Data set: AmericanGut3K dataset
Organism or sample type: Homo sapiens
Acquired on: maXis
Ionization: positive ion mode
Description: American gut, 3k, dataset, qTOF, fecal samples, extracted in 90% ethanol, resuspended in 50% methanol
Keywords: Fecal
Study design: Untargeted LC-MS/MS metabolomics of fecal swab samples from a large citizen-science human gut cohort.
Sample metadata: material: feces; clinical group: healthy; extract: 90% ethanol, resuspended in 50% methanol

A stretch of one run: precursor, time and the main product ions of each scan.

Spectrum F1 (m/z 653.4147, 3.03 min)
m/z	int [%]
89.0606	83.4
133.0861	100.0
177.1127	53.3
221.1376	12.5
309.1862	9.4
547.3309	9.4
635.3845	79.4
636.3880	29.1
638.4008	9.0
653.4130	82.1

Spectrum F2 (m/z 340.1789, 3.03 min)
m/z	int [%]
89.0604	4.9
251.0688	2.6
261.0467	2.7
266.0982	2.7
276.0215	2.5
331.2114	2.6
331.9303	2.4
335.2651	2.5
338.1746	13.8
340.1795	100.0

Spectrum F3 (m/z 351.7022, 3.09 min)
m/z	int [%]
89.0602	100.0
90.0631	17.6
133.0839	39.4
144.0774	19.8
154.0214	9.1
166.0882	35.6
177.1122	30.9
188.1043	28.7
221.1405	9.4
311.2011	8.0

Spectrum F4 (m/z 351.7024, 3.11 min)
m/z	int [%]
89.0604	96.0
133.0846	89.6
144.0772	79.6
166.0911	100.0
177.1115	66.8
178.1208	18.8
188.1020	64.0
210.1194	22.8
221.1363	21.2
283.1736	17.2

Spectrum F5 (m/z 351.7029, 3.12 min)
m/z	int [%]
89.0593	100.0
122.0644	9.8
133.0856	57.7
144.0764	38.5
166.0892	23.0
175.0941	16.7
177.1134	41.7
188.1051	40.1
205.0956	9.5
329.0740	9.8

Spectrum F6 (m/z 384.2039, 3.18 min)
m/z	int [%]
87.0432	6.5
89.0612	5.0
133.0835	6.6
166.0920	6.2
178.1150	4.1
221.1428	5.1
251.0751	4.2
381.6986	5.2
382.1953	7.2
384.2059	100.0

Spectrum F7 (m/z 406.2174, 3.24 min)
m/z	int [%]
89.0598	10.4
133.0813	3.1
166.0910	3.4
188.1045	9.4
210.1185	7.8
243.1580	3.0
395.2288	4.1
395.7287	3.1
404.2110	4.9
406.2173	100.0

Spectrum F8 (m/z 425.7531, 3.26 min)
m/z	int [%]
89.0592	100.0
133.0843	67.8
144.0774	27.3
166.0873	35.7
177.1110	42.2
188.1017	37.2
210.1167	39.2
232.1311	20.9
254.1433	49.7
417.2370	64.8

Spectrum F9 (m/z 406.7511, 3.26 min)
m/z	int [%]
89.0598	71.9
102.0683	13.2
124.0804	19.1
133.0852	100.0
134.0900	6.2
155.1010	35.1
177.1118	59.6
199.1277	7.7
221.1411	8.2
265.1624	8.2

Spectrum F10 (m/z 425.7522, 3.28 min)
m/z	int [%]
89.0597	96.6
133.0857	63.9
144.0779	41.1
166.0896	51.7
177.1121	42.3
188.1063	57.4
232.1232	24.1
406.2481	28.8
417.2423	100.0
417.7405	26.6

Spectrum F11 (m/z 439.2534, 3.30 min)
m/z	int [%]
89.0597	93.8
133.0854	100.0
144.0778	21.9
146.0874	11.5
166.0892	33.9
177.1103	64.7
188.1008	21.4
210.1181	13.4
221.1373	28.3
232.1314	12.3

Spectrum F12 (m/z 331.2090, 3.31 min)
m/z	int [%]
137.0054	1.8
157.9699	2.1
186.1890	1.8
190.8652	1.8
191.0888	2.4
218.1081	3.0
227.2047	3.0
316.8009	2.0
329.1953	13.8
331.2103	100.0

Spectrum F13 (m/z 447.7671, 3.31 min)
m/z	int [%]
89.0596	100.0
133.0856	60.1
144.0781	30.1
166.0886	20.3
177.1132	30.2
188.1031	18.7
210.1166	21.5
221.1395	24.4
439.2520	74.1
439.7561	31.2

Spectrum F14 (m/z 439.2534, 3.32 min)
m/z	int [%]
89.0598	100.0
133.0853	52.0
144.0769	30.3
166.0891	29.5
177.1128	29.0
188.1033	27.2
210.1149	11.2
221.1383	12.4
232.1316	12.6
254.1430	12.0

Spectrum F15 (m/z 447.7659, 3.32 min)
m/z	int [%]
89.0603	100.0
133.0858	72.2
144.0765	17.5
166.0901	25.7
188.1056	52.0
210.1156	28.5
221.1360	30.2
232.1254	20.2
254.1418	29.2
439.2572	68.8

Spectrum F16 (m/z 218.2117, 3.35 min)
m/z	int [%]
120.0876	6.9
122.0610	5.1
127.0779	5.5
156.0695	5.5
168.9412	6.0
176.9435	5.3
188.0429	8.8
200.2025	6.9
201.2028	4.8
218.2141	100.0

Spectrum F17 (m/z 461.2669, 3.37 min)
m/z	int [%]
89.0601	95.8
133.0858	100.0
144.0764	33.5
155.0993	16.2
166.0892	35.9
177.1119	39.0
188.1039	35.7
210.1157	20.2
221.1385	22.9
232.1301	18.9

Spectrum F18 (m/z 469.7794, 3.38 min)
m/z	int [%]
89.0587	100.0
133.0856	69.9
144.0740	38.9
166.0951	30.4
177.1105	43.4
188.1065	36.7
254.1405	38.4
461.2681	86.2
461.7693	47.5
467.1520	24.6

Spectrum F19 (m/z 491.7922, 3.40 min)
m/z	int [%]
87.0441	25.3
89.0607	100.0
133.0858	75.9
166.0901	44.3
177.1141	30.3
188.1032	32.2
210.1152	41.1
232.1290	31.1
483.2831	80.7
483.7805	24.3

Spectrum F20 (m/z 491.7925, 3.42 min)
m/z	int [%]
89.0597	95.8
133.0848	100.0
144.0777	50.1
177.1150	30.2
188.1025	64.1
210.1223	32.7
232.1296	59.4
254.1452	34.6
483.2798	92.0
483.7795	45.1

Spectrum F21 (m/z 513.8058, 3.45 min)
m/z	int [%]
89.0602	91.0
133.0853	97.0
144.0753	27.6
177.1137	61.0
188.1002	24.2
232.1286	31.9
254.1433	21.8
505.2945	100.0
505.8026	36.2
513.8070	47.7

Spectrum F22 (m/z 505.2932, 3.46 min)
m/z	int [%]
89.0594	100.0
133.0851	92.9
144.0786	36.6
166.0889	30.4
177.1136	75.5
188.1031	55.4
210.1177	31.9
221.1405	19.9
232.1289	18.5
254.1436	24.3

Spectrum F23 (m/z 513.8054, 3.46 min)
m/z	int [%]
89.0596	100.0
133.0868	52.1
166.0899	24.9
177.1124	20.1
188.1042	43.2
210.1172	20.1
505.2971	30.8
505.7992	39.5
506.3015	16.8
513.8002	41.1

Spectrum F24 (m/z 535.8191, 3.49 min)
m/z	int [%]
89.0598	77.9
133.0850	88.1
177.1132	48.7
188.1028	35.5
193.0485	32.9
232.1289	50.9
276.1555	25.1
527.3057	100.0
527.8087	43.5
535.8146	79.7

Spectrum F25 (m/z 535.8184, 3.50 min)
m/z	int [%]
89.0592	55.1
133.0854	100.0
177.1112	90.5
188.1040	33.6
221.1356	44.0
232.1292	32.6
254.1407	24.0
524.8358	25.6
527.3033	82.1
535.8136	41.9

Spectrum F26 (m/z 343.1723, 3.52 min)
m/z	int [%]
132.9265	7.5
195.0260	7.0
207.1230	8.6
217.9594	7.5
240.9945	6.4
256.0948	7.0
282.8786	6.2
327.2015	14.2
341.1587	13.7
343.1722	100.0

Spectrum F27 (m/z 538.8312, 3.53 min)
m/z	int [%]
80.0547	30.0
87.0459	22.6
89.0596	92.9
124.0815	24.5
133.0853	100.0
155.0976	38.7
177.1122	70.5
199.1283	21.3
221.1392	35.6
265.1623	21.2

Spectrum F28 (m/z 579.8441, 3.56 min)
m/z	int [%]
89.0606	62.6
133.0856	72.5
177.1112	54.2
193.0484	29.0
194.0582	21.1
568.8664	24.9
571.3329	58.2
571.8370	37.9
572.3364	26.7
579.8442	100.0

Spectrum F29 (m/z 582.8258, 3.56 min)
m/z	int [%]
89.0601	14.6
133.0858	23.7
177.1140	14.6
193.0499	11.5
210.1171	9.5
571.3310	17.0
571.8345	12.3
579.8413	24.0
580.3503	20.2
582.8281	100.0

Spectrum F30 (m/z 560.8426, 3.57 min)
m/z	int [%]
89.0591	62.5
102.0671	19.1
131.0702	8.3
133.0857	100.0
155.1006	29.2
177.1119	76.7
199.1238	18.6
221.1403	36.4
243.1508	19.0
265.1631	8.7

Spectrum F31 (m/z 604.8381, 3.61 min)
m/z	int [%]
89.0606	45.1
133.0864	54.7
155.0977	17.8
177.1104	43.0
237.0771	17.1
593.3460	24.2
593.8564	33.3
601.8630	32.9
602.3604	26.7
604.8369	100.0

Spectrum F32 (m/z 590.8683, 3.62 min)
m/z	int [%]
87.0451	26.3
89.0607	67.3
124.0832	33.3
133.0869	100.0
175.0943	33.3
177.1132	57.8
221.1396	33.0
232.1286	37.0
265.1625	26.6
589.3045	38.8

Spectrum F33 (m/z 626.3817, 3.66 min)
m/z	int [%]
89.0597	33.8
133.0855	51.3
155.1015	7.0
177.1134	41.0
199.1250	14.6
221.1384	17.9
243.1520	12.5
265.1660	10.4
623.0314	100.0
624.0308	25.5

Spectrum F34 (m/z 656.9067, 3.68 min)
m/z	int [%]
89.0591	71.2
124.0824	9.9
133.0857	100.0
144.0721	16.2
177.1131	57.0
232.1327	31.2
243.1559	9.9
254.1426	16.0
655.3575	24.1
656.9053	14.9

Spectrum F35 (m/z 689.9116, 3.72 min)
m/z	int [%]
89.0611	62.5
131.0726	13.5
133.0850	44.7
144.0770	17.3
177.1109	38.9
678.9152	26.1
681.3938	26.1
687.4331	30.3
687.9222	23.8
689.9161	100.0

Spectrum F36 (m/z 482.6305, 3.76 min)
m/z	int [%]
89.0592	82.0
124.0802	25.5
133.0853	100.0
144.0753	22.3
166.0875	26.0
177.1128	57.8
188.1050	23.7
199.1255	38.7
221.1375	21.4
232.1320	31.8

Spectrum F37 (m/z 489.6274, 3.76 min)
m/z	int [%]
89.0611	73.7
133.0848	100.0
144.0765	68.7
166.0932	69.7
168.1072	23.0
177.1129	84.7
188.1033	59.0
210.1199	25.7
221.1377	35.0
254.1429	41.3

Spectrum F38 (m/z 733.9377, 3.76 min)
m/z	int [%]
89.0593	47.6
133.0890	20.9
144.0777	15.9
221.1375	20.9
287.1447	13.6
722.9468	15.6
723.9480	17.5
731.4507	43.8
732.3796	18.1
733.9434	100.0

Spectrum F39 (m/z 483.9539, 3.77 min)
m/z	int [%]
80.0540	24.9
89.0594	100.0
124.0800	28.7
133.0850	62.0
144.0785	31.1
146.0923	20.0
166.0942	28.7
177.1114	54.6
188.1005	21.1
221.1381	25.7

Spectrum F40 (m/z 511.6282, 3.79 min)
m/z	int [%]
87.0453	15.5
89.0598	52.7
102.0702	16.0
133.0853	100.0
166.0902	40.4
177.1109	46.2
188.1016	29.2
215.1282	17.4
232.1369	22.5
505.9535	22.3

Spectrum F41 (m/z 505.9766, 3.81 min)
m/z	int [%]
87.0427	24.7
89.0591	77.0
102.0685	44.1
124.0817	27.6
133.0858	100.0
155.0986	30.1
168.1062	17.5
177.1120	89.1
199.1259	22.5
221.1393	17.8

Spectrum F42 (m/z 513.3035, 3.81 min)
m/z	int [%]
80.0558	24.8
89.0606	63.4
133.0851	100.0
144.0764	20.4
155.0979	32.2
166.0914	37.9
177.1128	51.6
188.1039	28.8
221.1421	17.2
254.1404	19.4

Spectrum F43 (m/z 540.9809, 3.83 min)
m/z	int [%]
89.0579	53.7
133.0871	100.0
144.0749	15.8
166.0911	21.1
177.1132	27.9
188.1006	11.7
199.0938	12.1
210.1180	22.1
271.9765	14.3
535.3010	19.2

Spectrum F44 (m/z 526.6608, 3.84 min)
m/z	int [%]
89.0593	60.3
102.0702	13.8
124.0808	16.6
133.0871	100.0
134.0895	13.3
146.0931	21.8
155.0989	25.8
177.1133	43.7
215.1215	22.8
221.1387	14.5

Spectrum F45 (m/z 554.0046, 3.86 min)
m/z	int [%]
89.0609	64.6
124.0822	55.5
133.0864	100.0
144.0781	34.1
155.0989	36.3
177.1107	77.2
188.0986	21.7
250.8068	19.2
254.1446	20.3
549.9808	20.9

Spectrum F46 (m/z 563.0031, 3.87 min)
m/z	int [%]
89.0601	60.3
133.0870	100.0
166.0896	32.8
177.1114	34.7
188.1019	29.7
210.1161	32.5
221.1384	20.9
232.1299	43.1
235.7952	21.6
276.1519	20.9

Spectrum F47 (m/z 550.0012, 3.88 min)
m/z	int [%]
80.0544	26.2
89.0595	100.0
102.0669	37.0
133.0841	96.2
155.0996	35.5
168.1078	27.3
177.1101	74.8
199.1236	32.7
221.1365	22.4
243.1518	23.1

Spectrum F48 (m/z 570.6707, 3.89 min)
m/z	int [%]
80.0545	21.4
89.0609	97.0
102.0685	49.0
124.0810	17.1
133.0851	100.0
155.0992	23.2
177.1097	57.9
199.1234	20.8
210.1167	30.7
221.1325	21.6

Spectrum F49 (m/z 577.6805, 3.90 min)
m/z	int [%]
89.0588	68.3
102.0663	29.0
124.0825	40.3
133.0850	78.4
155.0969	34.4
166.0912	36.4
177.1117	100.0
188.1029	31.2
221.1403	49.6
243.1494	19.9

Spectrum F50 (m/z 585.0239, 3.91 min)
m/z	int [%]
89.0585	54.5
102.0688	21.4
124.0808	27.6
133.0866	100.0
155.1020	15.8
166.0898	34.1
175.0958	17.3
177.1125	75.5
199.1279	34.6
243.1505	23.9

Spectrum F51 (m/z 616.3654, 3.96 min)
m/z	int [%]
89.0592	100.0
133.0854	53.4
212.9127	40.6
243.9399	33.9
245.9361	40.9
246.9263	24.0
331.9572	24.6
455.9810	28.1
477.9948	34.2
558.0179	56.9

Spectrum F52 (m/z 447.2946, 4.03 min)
m/z	int [%]
129.9565	5.3
156.1002	5.2
163.1378	4.9
336.0348	4.9
365.1041	6.0
428.3167	38.2
429.3163	13.0
432.2365	4.9
445.3115	4.8
447.2943	100.0

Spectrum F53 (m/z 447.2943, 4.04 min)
m/z	int [%]
121.0664	1.9
133.0834	2.1
157.0917	2.0
223.0639	1.9
426.3225	1.8
428.3176	14.6
429.3170	6.2
430.3324	2.5
445.2831	2.3
447.2929	100.0

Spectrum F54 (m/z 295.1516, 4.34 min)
m/z	int [%]
84.0794	3.8
153.1271	12.7
188.9664	3.1
193.1211	3.7
213.1542	3.5
235.1319	18.6
236.1389	5.9
249.9807	3.5
281.8844	4.6
295.1526	100.0

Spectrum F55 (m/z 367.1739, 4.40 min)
m/z	int [%]
110.0657	6.6
141.0907	7.8
149.0617	6.6
165.1250	16.5
171.1336	8.1
248.1340	8.1
305.1295	8.4
307.1477	19.0
307.1956	11.6
367.1772	100.0

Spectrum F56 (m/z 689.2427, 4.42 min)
m/z	int [%]
95.0508	10.2
133.0848	10.2
237.0688	12.6
340.0493	9.6
391.0622	9.9
445.1799	10.6
451.2629	9.9
614.0359	10.6
676.6111	13.0
689.2386	100.0

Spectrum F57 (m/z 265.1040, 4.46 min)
m/z	int [%]
147.0797	7.6
154.9435	8.3
184.9232	6.9
220.0222	11.1
228.8343	10.1
243.0990	10.1
244.1169	11.1
263.1440	12.2
263.1965	8.7
265.1043	100.0

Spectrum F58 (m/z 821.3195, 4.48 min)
m/z	int [%]
83.0508	6.4
155.0695	15.9
227.1444	8.6
323.1658	7.2
327.1362	7.6
367.1508	11.6
385.0888	7.6
401.1987	10.0
612.5507	6.4
821.3173	100.0

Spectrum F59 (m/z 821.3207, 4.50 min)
m/z	int [%]
102.0700	12.4
152.0809	12.1
159.1230	10.1
175.0980	10.1
221.1416	14.7
386.1025	10.4
438.9281	11.4
518.3053	11.1
817.3777	10.4
821.3218	100.0

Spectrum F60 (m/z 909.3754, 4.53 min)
m/z	int [%]
151.0756	9.1
227.0116	9.4
347.2336	9.7
349.1400	11.5
386.0961	12.4
387.0973	9.4
429.1270	9.4
704.9791	11.5
860.7425	9.7
909.3757	100.0

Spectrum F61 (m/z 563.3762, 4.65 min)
m/z	int [%]
114.0071	2.9
133.0855	3.1
327.6588	3.0
383.2049	3.0
402.2126	3.0
456.8359	3.1
472.8139	2.9
538.7944	3.5
561.2690	5.5
563.3801	100.0

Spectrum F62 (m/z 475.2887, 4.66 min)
m/z	int [%]
119.0855	8.0
159.1170	10.9
201.1276	9.1
221.1497	7.7
257.2059	8.8
299.1089	9.1
351.1772	8.0
468.0482	9.1
473.2800	8.3
475.2924	100.0

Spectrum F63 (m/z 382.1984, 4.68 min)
m/z	int [%]
91.0565	37.5
123.0780	47.5
123.1155	63.8
143.0022	40.0
197.0625	58.7
211.1123	50.0
214.0819	40.0
321.1611	100.0
380.2893	41.3
382.1997	70.0

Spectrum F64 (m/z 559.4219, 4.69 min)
m/z	int [%]
115.0739	32.0
117.0905	50.5
175.1385	82.5
233.1712	74.8
388.7526	32.0
521.3311	36.9
541.3943	56.3
542.3935	79.6
557.3357	33.0
559.4179	100.0

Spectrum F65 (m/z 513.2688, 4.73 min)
m/z	int [%]
89.0602	16.6
125.0585	10.2
213.1496	10.8
274.9337	11.2
392.7430	11.5
425.2145	10.2
453.7124	11.2
487.1223	11.5
505.5417	14.6
513.2645	100.0

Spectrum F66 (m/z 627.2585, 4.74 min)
m/z	int [%]
212.9197	19.4
245.1494	16.1
246.9265	18.4
274.9288	13.2
415.9738	16.1
500.1815	13.2
624.0392	100.0
624.3197	13.5
625.0327	18.1
625.2433	15.1

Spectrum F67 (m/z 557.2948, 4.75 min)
m/z	int [%]
117.0940	11.5
201.1166	5.2
207.0554	5.2
435.2025	7.4
441.2971	5.8
489.1858	6.3
514.6649	5.5
553.2051	5.5
555.2438	8.2
557.2921	100.0

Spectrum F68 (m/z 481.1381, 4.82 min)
m/z	int [%]
81.0724	4.9
181.0146	4.5
188.1083	5.4
216.0409	100.0
217.0376	4.8
281.1740	4.8
377.0786	4.5
404.3408	4.5
479.2497	5.7
481.1414	56.3

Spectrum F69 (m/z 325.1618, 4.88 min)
m/z	int [%]
165.0876	5.8
186.0974	4.7
243.1580	5.0
264.1379	5.4
265.1357	10.1
267.1370	5.0
279.0450	6.5
323.1496	11.7
323.1856	9.2
325.1645	100.0

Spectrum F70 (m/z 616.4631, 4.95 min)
m/z	int [%]
186.9641	64.8
245.9394	67.6
248.9121	49.3
274.9380	58.1
291.9401	79.1
309.9545	52.1
393.9709	94.6
413.9756	50.0
540.0090	69.6
616.4558	100.0

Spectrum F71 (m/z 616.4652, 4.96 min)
m/z	int [%]
117.0904	39.9
248.9157	37.3
267.9401	48.2
269.9335	76.8
287.9457	40.8
413.9719	58.8
477.9822	40.8
540.0000	100.0
558.0191	41.2
616.4672	86.0

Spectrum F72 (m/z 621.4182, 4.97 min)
m/z	int [%]
245.9362	15.0
289.9429	14.8
290.9281	11.4
331.9537	20.6
393.9699	17.0
475.9927	15.0
477.9881	19.5
540.0059	41.4
558.0217	16.3
621.4183	100.0

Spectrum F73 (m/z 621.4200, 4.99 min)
m/z	int [%]
245.9374	16.6
246.9194	11.5
289.9415	14.4
331.9527	15.0
393.9691	14.2
475.9957	11.4
477.9891	15.4
540.0068	46.9
558.0177	15.1
621.4182	100.0

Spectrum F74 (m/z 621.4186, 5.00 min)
m/z	int [%]
227.9260	17.2
269.9352	22.1
289.9421	19.7
393.9706	22.1
413.9783	20.3
475.9913	21.3
477.9845	19.5
540.0062	58.7
558.0156	22.8
621.4188	100.0

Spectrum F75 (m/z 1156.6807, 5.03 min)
m/z	int [%]
338.2046	33.3
425.2344	63.2
443.2437	29.0
488.2672	25.9
538.3259	40.5
601.3605	19.3
669.4161	40.5
714.4344	21.8
945.5240	44.6
1156.6776	100.0

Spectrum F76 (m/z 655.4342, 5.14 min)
m/z	int [%]
199.1499	16.3
325.2556	27.7
343.1324	24.6
357.1474	36.2
358.1457	16.3
371.2560	100.0
372.2677	25.0
389.2696	29.8
390.2639	20.6
653.2856	19.2

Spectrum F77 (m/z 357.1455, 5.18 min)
m/z	int [%]
107.0499	5.9
175.1468	5.4
178.0770	7.1
188.1575	7.6
314.1832	11.5
315.1840	6.4
329.2941	10.3
333.1936	5.6
355.2385	16.4
357.1481	100.0

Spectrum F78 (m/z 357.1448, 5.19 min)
m/z	int [%]
187.1521	9.7
235.1097	17.4
239.1654	8.7
314.1944	13.2
315.7610	10.8
332.1746	10.4
333.1933	10.4
334.1885	11.1
339.2348	23.3
357.1485	100.0

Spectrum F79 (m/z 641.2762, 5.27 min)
m/z	int [%]
131.0875	5.6
157.1035	5.2
199.1491	15.0
461.2099	6.3
521.2404	14.7
579.2745	8.0
580.2772	4.9
581.2623	10.2
639.3015	59.0
641.2793	100.0

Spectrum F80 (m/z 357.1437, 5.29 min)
m/z	int [%]
123.0805	8.8
170.0828	8.8
174.9628	8.5
200.0529	9.4
201.0067	10.3
227.1736	7.6
242.9473	12.2
257.1920	8.5
355.2327	16.1
357.1474	100.0

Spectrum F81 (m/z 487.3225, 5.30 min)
m/z	int [%]
175.1486	8.4
177.1282	8.4
231.1698	12.0
274.9671	8.1
367.0726	13.0
416.8812	8.6
419.1807	9.9
421.1305	14.8
484.2628	11.5
487.3232	100.0

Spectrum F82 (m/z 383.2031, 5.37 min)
m/z	int [%]
81.0691	20.4
110.0715	12.1
125.0976	9.3
155.0774	12.1
163.1503	14.5
185.1158	10.0
267.1064	10.7
365.2382	13.8
381.1159	8.0
383.2040	100.0

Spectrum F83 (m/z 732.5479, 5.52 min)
m/z	int [%]
111.1202	18.9
117.0874	30.6
173.1322	26.1
177.1092	35.5
227.0142	24.4
247.1586	18.9
375.2262	18.3
383.1584	22.8
675.3140	20.6
732.5547	100.0

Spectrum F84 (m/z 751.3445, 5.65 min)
m/z	int [%]
133.0856	17.0
177.1091	19.4
385.1794	24.0
590.8285	15.3
631.3108	19.4
650.4492	18.8
655.1434	14.6
691.3354	21.2
692.3400	12.5
751.3464	100.0

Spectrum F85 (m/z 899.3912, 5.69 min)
m/z	int [%]
131.0851	15.1
133.0891	21.4
166.0896	12.5
277.1901	13.4
659.3041	11.9
779.3403	13.4
837.3946	16.0
839.3619	37.1
897.4151	76.3
899.3935	100.0

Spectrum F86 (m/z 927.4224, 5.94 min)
m/z	int [%]
143.0901	14.3
161.1303	14.3
179.0842	16.7
199.1450	22.8
567.3171	15.1
805.3903	27.3
865.4049	19.4
867.4113	27.1
925.4458	87.8
927.4183	100.0

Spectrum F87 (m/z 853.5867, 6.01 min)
m/z	int [%]
195.1175	8.1
238.1753	5.3
361.7238	5.0
613.3022	5.6
709.8885	5.0
793.3903	9.9
849.6390	5.3
849.9399	6.8
851.3024	5.3
853.5916	100.0

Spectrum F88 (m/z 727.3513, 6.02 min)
m/z	int [%]
89.0598	19.7
145.0999	14.7
229.1502	9.0
385.1388	7.4
385.1809	100.0
386.1834	21.9
667.3220	9.7
668.3336	8.3
725.3868	12.4
727.3438	27.4

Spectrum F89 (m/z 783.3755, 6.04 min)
m/z	int [%]
483.2702	12.0
543.3022	14.5
601.3007	10.8
603.3177	14.5
662.3649	10.9
721.3734	13.3
723.3585	19.7
779.3785	15.2
781.3983	79.2
783.3780	100.0

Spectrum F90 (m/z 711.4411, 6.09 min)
m/z	int [%]
89.0606	33.9
127.1490	14.0
133.0848	46.5
177.1125	23.8
247.2066	21.5
589.3018	16.9
709.3391	100.0
709.4520	22.8
709.7891	16.9
711.4314	26.2

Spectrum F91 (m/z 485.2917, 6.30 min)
m/z	int [%]
85.1024	9.9
89.0598	10.5
121.0646	14.4
127.1494	7.6
128.1502	6.2
133.0854	21.9
221.1374	9.2
377.2484	5.5
482.2839	6.9
485.2932	100.0

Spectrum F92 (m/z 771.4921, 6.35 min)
m/z	int [%]
89.0606	1.9
133.0845	1.3
397.2686	1.2
685.3653	1.6
686.3810	1.3
767.5443	1.4
768.5432	2.5
768.9802	1.4
769.4897	1.5
771.4866	100.0

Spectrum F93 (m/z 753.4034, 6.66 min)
m/z	int [%]
453.3017	12.6
513.3158	11.6
573.3354	7.7
633.3626	16.7
634.3663	9.4
693.3864	24.3
694.3965	7.7
751.4249	32.3
751.5219	26.3
753.4036	100.0

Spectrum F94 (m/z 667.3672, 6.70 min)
m/z	int [%]
147.1176	6.7
427.2859	6.4
487.2996	6.8
545.3396	6.1
547.3263	15.0
607.3439	20.1
608.3523	8.7
664.4645	8.9
665.3852	26.7
667.3681	100.0

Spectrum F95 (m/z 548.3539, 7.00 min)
m/z	int [%]
89.0614	11.4
117.0915	6.7
177.1125	11.7
199.1246	6.5
537.3649	12.1
537.8661	6.4
545.3995	12.0
545.8722	8.0
546.3796	13.3
548.3535	100.0

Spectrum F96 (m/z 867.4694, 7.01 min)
m/z	int [%]
567.3774	18.4
627.3916	10.7
628.3746	11.4
747.4294	17.3
748.4364	11.3
807.4429	18.7
808.4689	9.9
865.4926	44.3
865.5558	12.5
867.4707	100.0

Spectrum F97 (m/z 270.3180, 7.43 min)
m/z	int [%]
85.1011	6.8
89.0646	15.5
122.0717	9.0
133.9714	4.5
135.1162	5.9
150.1070	10.2
156.0117	6.5
231.0229	8.2
270.3170	100.0

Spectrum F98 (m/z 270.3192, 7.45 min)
m/z	int [%]
85.1011	17.1
95.0849	7.8
97.0995	8.4
125.1319	5.9
245.2715	13.7
267.9373	5.9
270.3152	100.0

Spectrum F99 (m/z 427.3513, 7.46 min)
m/z	int [%]
140.1559	23.4
165.0910	75.8
170.1082	25.8
193.1528	29.8
241.1442	22.6
275.1714	25.8
285.2376	29.0
310.3111	25.0
425.2902	74.2
427.3465	100.0

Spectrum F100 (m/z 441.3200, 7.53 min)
m/z	int [%]
89.0611	9.1
97.1020	7.0
162.0923	7.0
182.0055	7.8
191.1792	8.4
202.2109	7.3
203.1153	7.0
203.1786	14.6
341.1228	7.8
441.3155	100.0
